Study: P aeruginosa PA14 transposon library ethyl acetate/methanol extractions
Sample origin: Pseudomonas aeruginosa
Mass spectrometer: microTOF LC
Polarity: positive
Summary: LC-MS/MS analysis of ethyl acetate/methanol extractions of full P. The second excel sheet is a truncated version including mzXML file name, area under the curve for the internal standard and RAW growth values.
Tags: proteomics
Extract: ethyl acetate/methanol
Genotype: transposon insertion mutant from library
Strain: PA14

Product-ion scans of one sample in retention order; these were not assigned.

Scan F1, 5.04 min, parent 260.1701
m/z  Relative [%]
133.0531  5
146.0577  8
147.0700  5
158.0607  5
159.0720  8
175.0645  43
176.0697  14
186.0551  6
188.0682  17
192.0752  5
201.0738  5
218.1141  6
258.1481  8
260.1666  100

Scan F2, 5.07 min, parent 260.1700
m/z  Relative [%]
147.0697  17
159.0722  7
172.0777  7
175.0632  100
176.0690  18
177.0632  8
180.0783  11
184.0777  6
186.0597  20
188.0735  14
189.1539  6
232.1816  6
252.9545  11
258.1614  9

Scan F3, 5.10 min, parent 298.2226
m/z  Relative [%]
159.0693  47
160.0716  5
168.0834  10
172.0779  37
173.0811  9
184.0756  100
185.0824  70
186.0873  22
198.0925  8

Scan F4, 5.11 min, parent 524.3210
m/z  Relative [%]
127.0066  10
153.1238  8
169.0449  8
182.9897  9
185.0215  8
187.0646  9
211.1347  45
212.1314  8
245.0162  9
263.1317  8
331.1409  9
357.1873  100
381.2574  86
439.2186  8

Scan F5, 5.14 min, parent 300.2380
m/z  Relative [%]
159.0688  17
160.0755  3
168.0814  2
172.0769  12
173.0823  2
184.0766  25
185.0821  14
186.0903  3
298.2177  49
300.2339  100

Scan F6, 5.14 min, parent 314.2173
m/z  Relative [%]
146.0614  51
158.0604  40
159.0686  100
162.0526  57
172.0764  54
175.0600  92
176.0663  20
186.0859  56
188.0730  40
189.0741  40
198.0908  37
245.1090  43
298.2155  31
312.1969  46

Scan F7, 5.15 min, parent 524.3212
m/z  Relative [%]
142.9961  9
153.1260  16
171.1367  15
173.0154  9
211.1296  59
229.1322  9
245.1034  11
263.1139  12
321.0009  9
331.1292  9
357.1888  100
381.2595  78
415.2297  11
433.2500  10

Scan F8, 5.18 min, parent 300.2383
m/z  Relative [%]
159.0677  77
160.0715  24
172.0743  52
173.0822  11
174.0900  6
184.0765  75
185.0792  11
186.0901  26
187.0992  8
188.0682  7
212.1311  5
226.1316  7
259.1247  6
298.2162  100

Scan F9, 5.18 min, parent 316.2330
m/z  Relative [%]
158.0625  8
159.0694  27
160.0699  5
162.0538  10
172.0743  6
174.0645  6
175.0622  27
176.0756  6
184.0774  4
186.0902  6
187.1028  4
188.0699  11
314.2128  47
316.2287  100

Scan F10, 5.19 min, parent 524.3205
m/z  Relative [%]
71.0466  9
171.1462  8
185.0126  8
187.0566  8
205.0887  10
211.1300  100
212.1683  8
227.0911  26
245.1072  13
357.1860  61
358.1787  8
381.2582  94
397.2065  10
507.2130  8

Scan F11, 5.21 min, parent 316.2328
m/z  Relative [%]
146.0612  24
147.0643  14
158.0616  10
159.0695  49
162.0557  16
163.0683  8
172.0741  16
174.0632  8
175.0625  35
186.0935  19
187.0994  9
188.0729  19
189.0717  9
314.2101  100

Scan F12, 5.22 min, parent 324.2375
m/z  Relative [%]
156.0798  10
158.0609  11
159.0711  62
171.0674  11
172.0766  38
173.0861  11
184.0780  37
198.0944  33
199.0919  18
200.1082  24
210.0939  9
221.0329  11
237.0729  10
324.2354  100

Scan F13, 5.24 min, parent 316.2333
m/z  Relative [%]
146.0584  6
147.0703  6
159.0685  23
162.0568  8
172.0757  5
174.0543  5
175.0635  20
186.0923  6
188.0736  11
214.0827  5
216.1421  6
228.1054  7
314.2158  35
316.2292  100

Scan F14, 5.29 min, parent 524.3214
m/z  Relative [%]
153.1284  10
169.0492  9
171.1384  15
187.0596  5
203.0219  6
211.1322  43
245.1149  8
263.0506  8
287.1146  5
305.1248  12
357.1875  64
381.2617  100
391.1629  9
411.2069  6

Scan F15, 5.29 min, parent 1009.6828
m/z  Relative [%]
135.1177  8
153.1273  37
154.1283  11
171.1369  100
172.1401  10
189.1465  36
190.1527  5
293.1219  6
341.2693  13
359.2820  17
360.2808  5

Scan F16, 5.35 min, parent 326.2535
m/z  Relative [%]
120.0433  6
126.0598  5
159.0674  11
172.0771  37
182.0936  7
184.0760  22
186.0854  6
190.0356  4
198.0880  10
199.0632  5
215.1214  6
226.0546  5
324.2336  37
326.2500  100

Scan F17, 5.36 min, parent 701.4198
m/z  Relative [%]
211.1231  12
239.1608  8
315.1018  100
333.1143  10
334.1393  8
385.2544  10
409.2950  90
410.3065  20
427.2904  8
438.2028  8
503.2455  29
504.2499  8
531.2892  9
555.3502  23

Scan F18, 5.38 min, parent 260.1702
m/z  Relative [%]
131.0680  7
144.0420  7
145.0919  13
146.0609  14
147.0732  8
172.0857  7
175.0607  100
176.0673  15
186.0610  9
189.0834  8
194.1567  25
200.0718  9

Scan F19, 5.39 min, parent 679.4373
m/z  Relative [%]
83.0513  11
85.0278  11
135.1172  29
153.0565  12
153.1286  81
163.1486  76
171.1375  72
181.1584  100
182.1628  16
199.1693  75
200.1718  15
239.0943  14
257.1018  13
293.1227  11

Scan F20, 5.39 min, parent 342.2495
m/z  Relative [%]
140.0689  8
158.0526  10
159.0639  7
163.0599  11
172.0693  11
173.0906  10
185.0818  6
186.0543  8
200.1078  17
209.0785  7
254.1517  7
324.2261  8
340.2303  9
342.2477  100

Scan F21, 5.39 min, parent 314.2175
m/z  Relative [%]
79.0499  16
159.0639  17
163.0517  21
175.0610  48
185.0818  15
186.0630  19
187.0642  19
188.0755  100
189.0781  29
190.0751  22
296.3289  22
297.3345  20
298.3355  15
304.8553  26

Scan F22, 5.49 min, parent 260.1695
m/z  Relative [%]
146.0608  6
147.0678  11
159.0727  4
174.0571  7
175.0625  58
186.0813  3
188.0796  7
214.1233  8
218.9348  7
258.1723  6
260.1672  100

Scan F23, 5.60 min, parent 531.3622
m/z  Relative [%]
95.0872  38
107.0825  13
121.1007  17
125.1247  11
135.1208  51
137.1300  65
153.1275  100
161.1342  28
163.1558  23
171.1384  46
179.1471  24
181.1623  25
197.1532  17
200.1808  12

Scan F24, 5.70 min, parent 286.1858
m/z  Relative [%]
145.0538  7
146.0617  22
147.0664  7
159.0642  7
174.0528  26
175.0638  56
176.0652  8
186.0542  69
188.0684  18
189.0792  19
200.0720  12
214.1134  6
268.1701  7
286.1826  100

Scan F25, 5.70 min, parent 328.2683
m/z  Relative [%]
85.0241  8
136.9934  10
159.0722  18
172.0739  14
173.0675  9
184.0789  12
185.0214  9
185.0880  17
186.0932  16
255.1331  8
263.0696  9
298.2479  8
326.2498  54
328.2638  100

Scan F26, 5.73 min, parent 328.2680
m/z  Relative [%]
130.0414  19
159.0722  47
172.0698  30
173.0754  15
184.0747  47
185.0804  30
186.0868  16
203.0947  17
243.0974  23
245.1134  16
291.1466  18
298.2039  15
323.8967  26
326.2488  100

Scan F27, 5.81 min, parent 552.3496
m/z  Relative [%]
163.1499  11
169.0526  6
171.1427  6
187.0621  10
211.1311  68
239.1635  17
284.1743  8
305.1122  7
341.1562  8
357.1899  53
385.2196  23
409.2931  100
410.3173  12
437.2575  7

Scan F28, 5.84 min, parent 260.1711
m/z  Relative [%]
133.0533  10
146.0579  41
147.0682  17
162.0526  10
172.0694  11
175.0626  100
186.0562  35
188.0773  11
189.0663  13
200.0794  11
252.9608  20
253.9492  13

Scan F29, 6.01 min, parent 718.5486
m/z  Relative [%]
93.0698  7
95.0813  7
109.1037  13
137.1356  10
149.1281  6
219.1990  6
239.2398  13
265.2485  8
282.2803  8
313.2687  9
339.2757  7
577.5222  100
578.5247  36
579.5317  7

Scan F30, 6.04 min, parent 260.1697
m/z  Relative [%]
93.0637  7
146.0616  24
147.0634  15
175.0636  54
176.0736  8
184.0695  9
186.0531  14
188.0777  5
189.0756  10
190.0875  5
202.0793  9
232.1726  8
258.1417  8
260.1666  100

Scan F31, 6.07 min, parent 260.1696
m/z  Relative [%]
104.0504  7
132.0775  9
133.0535  6
146.0596  11
159.0645  7
172.0757  6
175.0650  59
176.0657  24
186.0583  16
188.0734  13
189.0753  8
234.9778  7
252.9448  11
260.1676  100

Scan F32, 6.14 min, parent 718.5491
m/z  Relative [%]
69.0729  4
97.1031  7
109.1035  5
239.2461  8
240.2439  9
265.2527  11
282.2829  10
313.2742  6
369.0531  5
575.5000  10
576.4891  4
577.5198  100
578.5213  33
579.5385  6

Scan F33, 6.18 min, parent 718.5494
m/z  Relative [%]
85.1006  8
95.0870  13
97.1009  17
109.1035  7
239.2301  10
265.2435  16
282.2790  10
313.2717  23
339.2929  10
575.5071  15
576.5037  11
577.5172  100
578.5194  49
635.0120  9

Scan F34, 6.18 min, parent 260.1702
m/z  Relative [%]
133.0534  11
146.0614  15
147.0730  7
148.0711  7
158.0611  9
159.0804  9
175.0649  100
176.0675  14
177.0674  8
183.0674  7
186.0606  17
188.0715  20
252.9447  11
258.1372  6

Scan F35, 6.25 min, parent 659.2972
m/z  Relative [%]
285.1100  5
307.1756  6
310.6485  11
659.2933  100

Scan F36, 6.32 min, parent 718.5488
m/z  Relative [%]
95.0853  11
151.1491  7
239.2353  23
265.2497  8
282.2827  5
283.2911  8
308.2996  6
313.2722  6
339.2924  7
575.5024  9
576.5114  8
577.5201  100
578.5203  47
579.5242  18

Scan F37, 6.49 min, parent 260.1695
m/z  Relative [%]
142.0684  4
146.0607  13
147.0676  14
159.0759  10
175.0637  34
176.0686  9
186.0568  20
188.0757  12
189.0796  5
202.0885  11
258.1586  6
260.1656  100

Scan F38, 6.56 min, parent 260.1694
m/z  Relative [%]
146.0560  27
147.0642  15
160.0692  12
162.0541  17
174.0564  14
175.0619  100
176.0509  22
183.0670  9
186.0576  38
188.0712  49
189.0881  11
232.1813  10
258.1406  21

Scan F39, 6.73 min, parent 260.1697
m/z  Relative [%]
146.0620  20
147.0681  7
174.0233  6
175.0645  43
176.0730  13
186.0591  8
188.0776  15
189.0833  7
200.0746  7
202.0972  6
226.7366  8
258.1517  7
260.1681  100

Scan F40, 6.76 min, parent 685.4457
m/z  Relative [%]
117.0942  2
119.0891  2
375.7078  3
385.1437  2
441.2202  2
521.4240  3
528.2579  2
552.3173  2
553.3214  2
664.4344  2
682.5044  2
685.4390  100

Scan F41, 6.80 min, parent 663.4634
m/z  Relative [%]
307.1085  13
327.0735  13
363.1797  7
383.1344  41
384.1476  8
439.2045  100
440.2018  31
495.2642  97
496.2616  34
551.3240  95
552.3256  20
596.3158  8
607.3794  17
608.4075  10

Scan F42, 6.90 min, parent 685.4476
m/z  Relative [%]
170.0104  45
329.0797  43
440.2038  43
497.2719  71
498.3242  67
560.0729  48
608.3997  50
609.3963  100
635.9436  43
661.5283  45
665.4651  57
682.2362  59

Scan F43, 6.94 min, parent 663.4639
m/z  Relative [%]
251.0535  5
327.0783  7
383.1442  36
384.1422  11
439.2034  78
440.2037  14
495.2647  100
496.2693  22
551.3251  90
552.3315  22
553.3295  5
607.3913  28
608.3992  11

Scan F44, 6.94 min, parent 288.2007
m/z  Relative [%]
130.0633  5
146.0578  7
147.0722  14
160.0739  5
174.0614  6
175.0572  21
176.0920  7
186.0571  46
187.0609  6
188.0736  18
202.1060  6
230.1176  7
286.1812  67
288.1968  100

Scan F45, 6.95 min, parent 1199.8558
m/z  Relative [%]
537.3968  100
538.3980  30
539.3972  6
685.4342  14
686.4391  5

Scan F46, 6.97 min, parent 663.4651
m/z  Relative [%]
307.1108  7
327.0754  12
383.1397  36
384.1487  10
439.2011  64
440.2050  17
495.2643  100
496.2674  29
497.2669  7
551.3279  78
552.3325  30
607.3904  28
608.3867  10
663.4584  7

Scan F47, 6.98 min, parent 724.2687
m/z  Relative [%]
667.1960  4
683.2377  28
684.2296  12
685.2336  12
685.4374  100
686.2343  5
686.4371  37

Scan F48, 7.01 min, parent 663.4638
m/z  Relative [%]
327.0759  9
383.1378  35
384.1485  11
439.2033  56
440.2030  13
495.2652  100
496.2652  27
551.3268  96
552.3319  31
553.3275  6
607.3891  27
608.3933  12

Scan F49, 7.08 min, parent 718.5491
m/z  Relative [%]
93.0702  8
109.1042  15
219.2116  18
239.2448  11
265.2610  14
308.2956  10
312.2477  8
313.2771  8
340.3112  12
575.5148  29
576.5211  19
577.5275  100
578.5175  35
591.3962  9

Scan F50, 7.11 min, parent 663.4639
m/z  Relative [%]
327.0860  21
383.1392  48
439.2044  47
440.2099  13
441.2157  8
495.2696  100
496.2706  27
497.2705  9
551.3291  88
552.3346  29
553.3427  6
607.3970  27
608.3915  9

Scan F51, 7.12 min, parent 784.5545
m/z  Relative [%]
122.0124  6
122.1008  100
123.1006  21
124.1015  9
200.1002  9
274.1437  7
445.9657  6
495.2680  10
539.6445  6
607.4069  6
615.3486  6
663.4508  8
685.4327  5
723.5454  6

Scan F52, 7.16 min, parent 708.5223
m/z  Relative [%]
120.9674  14
276.1516  13
298.9313  11
383.1320  12
397.8557  13
439.1964  28
495.2686  100
496.2743  21
551.3256  52
552.3296  30
607.3926  86
608.3886  28
663.4571  39
664.4492  32

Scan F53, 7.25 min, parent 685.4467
m/z  Relative [%]
150.1338  3
166.0860  4
175.0423  2
250.1548  2
260.1732  3
267.1801  3
298.2377  3
318.2441  3
497.3154  2
605.0654  2
649.8760  3
676.8804  2
683.3926  2
685.4367  100

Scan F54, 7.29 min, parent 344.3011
m/z  Relative [%]
146.0613  5
174.1240  3
244.1821  3
258.1821  2
274.1425  3
288.2178  2
289.1600  3
313.2262  2
314.2536  3
328.2626  16
329.2688  17
341.2878  3
342.2407  10
344.2971  100

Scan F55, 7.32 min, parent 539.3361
m/z  Relative [%]
176.1059  6
256.1374  19
286.1916  12
288.1957  11
302.1794  7
303.1774  8
441.2201  12
442.2344  8
459.2110  7
497.2796  100
498.2839  47
499.2847  8
537.3989  11
537.6789  9

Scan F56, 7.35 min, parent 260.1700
m/z  Relative [%]
146.0626  5
147.0652  20
148.0687  5
156.0799  3
158.0566  3
159.0692  5
172.0777  5
175.0643  67
176.0684  4
186.0584  3
188.0737  12
189.0782  5
258.1523  6
260.1664  100

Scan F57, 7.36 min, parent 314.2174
m/z  Relative [%]
130.0632  19
146.0766  27
159.0670  59
160.0787  27
175.0601  100
186.0634  40
187.0559  23
188.0620  58
189.0750  24
190.0755  25
192.0617  19
312.1102  24
312.1963  22
312.3284  21

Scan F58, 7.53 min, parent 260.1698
m/z  Relative [%]
120.0362  6
133.0528  6
147.0660  29
159.0670  9
174.0591  9
175.0648  100
176.0644  19
186.0554  26
188.0712  14
189.0771  8
190.0836  9
201.0734  10
204.1110  5
258.1473  7

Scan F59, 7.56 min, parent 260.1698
m/z  Relative [%]
130.0635  3
146.0587  4
147.0692  15
159.0684  6
162.0529  3
175.0636  39
176.0631  9
186.0615  8
188.0709  14
189.0864  6
200.0794  3
202.0791  3
258.1462  11
260.1664  100

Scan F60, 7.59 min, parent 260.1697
m/z  Relative [%]
146.0588  8
147.0689  5
148.0713  5
159.0718  3
162.0529  3
172.0781  2
175.0631  32
176.0678  12
188.0724  10
189.0739  6
190.0847  2
202.0915  2
258.1410  4
260.1661  100
